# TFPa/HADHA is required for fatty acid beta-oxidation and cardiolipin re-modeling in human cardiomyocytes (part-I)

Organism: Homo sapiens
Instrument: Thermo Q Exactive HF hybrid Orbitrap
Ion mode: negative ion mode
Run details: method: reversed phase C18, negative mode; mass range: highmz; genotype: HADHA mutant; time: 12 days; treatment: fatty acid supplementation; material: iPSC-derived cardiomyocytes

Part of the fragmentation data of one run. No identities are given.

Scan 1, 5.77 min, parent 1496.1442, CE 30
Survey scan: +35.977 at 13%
214.032 169
242.911 179
298.761 165
304.225 362
304.265 406
305.248 999
306.251 222
331.266 822
712.767 263
750.545 374
751.544 598
1485.456 246

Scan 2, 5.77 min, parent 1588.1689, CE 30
80.851 181
95.704 214
96.315 190
98.270 187
118.307 185
136.310 207
187.695 199
222.237 189
304.235 999
304.272 296
328.206 232
331.264 901
516.166 225
713.497 256
872.927 208

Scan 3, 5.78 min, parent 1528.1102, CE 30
78.919 204
116.264 180
152.614 246
246.745 205
304.251 810
305.250 327
331.264 999
407.962 210
427.076 183
538.856 195
558.244 197
715.712 218
750.545 223
776.552 278
809.065 219
1143.480 216

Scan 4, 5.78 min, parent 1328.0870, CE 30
269.336 201
304.247 999
331.265 963
462.300 239
500.149 209
501.374 214
598.127 217
711.403 259

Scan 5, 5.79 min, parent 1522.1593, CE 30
99.150 86
304.249 440
311.874 90
331.263 999
435.645 94
638.326 94
711.197 110
759.762 88
776.557 404
1119.743 102

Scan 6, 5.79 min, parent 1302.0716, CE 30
304.220 194
304.257 908
305.249 999
331.265 267
473.263 175
711.333 229
738.562 169
750.542 836
913.356 183

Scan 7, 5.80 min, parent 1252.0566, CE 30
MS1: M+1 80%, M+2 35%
255.232 694
279.820 100
281.249 999
304.237 308
345.828 88
382.752 93
700.537 669

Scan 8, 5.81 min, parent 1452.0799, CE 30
84.959 228
197.052 231
255.233 501
281.250 902
304.261 999
331.265 477
711.963 413
712.099 342
750.544 335

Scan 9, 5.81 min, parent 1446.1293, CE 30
125.912 110
141.971 85
255.233 567
281.248 999
339.384 99
447.980 108
700.524 475
711.383 132
980.871 110
1056.335 121
1313.786 121

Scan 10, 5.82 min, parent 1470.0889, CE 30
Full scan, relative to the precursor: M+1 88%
92.930 186
221.277 169
255.233 367
281.249 742
283.264 220
304.247 999
305.249 713
700.530 657
768.554 350

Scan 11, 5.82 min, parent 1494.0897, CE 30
250.986 233
255.233 322
281.249 832
283.264 417
292.757 254
304.231 999
329.250 355
713.172 320
792.546 494
898.360 262
1473.645 257

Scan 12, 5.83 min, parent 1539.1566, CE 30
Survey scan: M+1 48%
74.539 205
80.634 191
91.578 178
99.935 149
110.820 177
126.642 157
251.360 200
252.572 164
255.233 301
281.248 999
304.243 884
623.512 178
700.534 290
701.532 209
711.475 274
1168.200 213
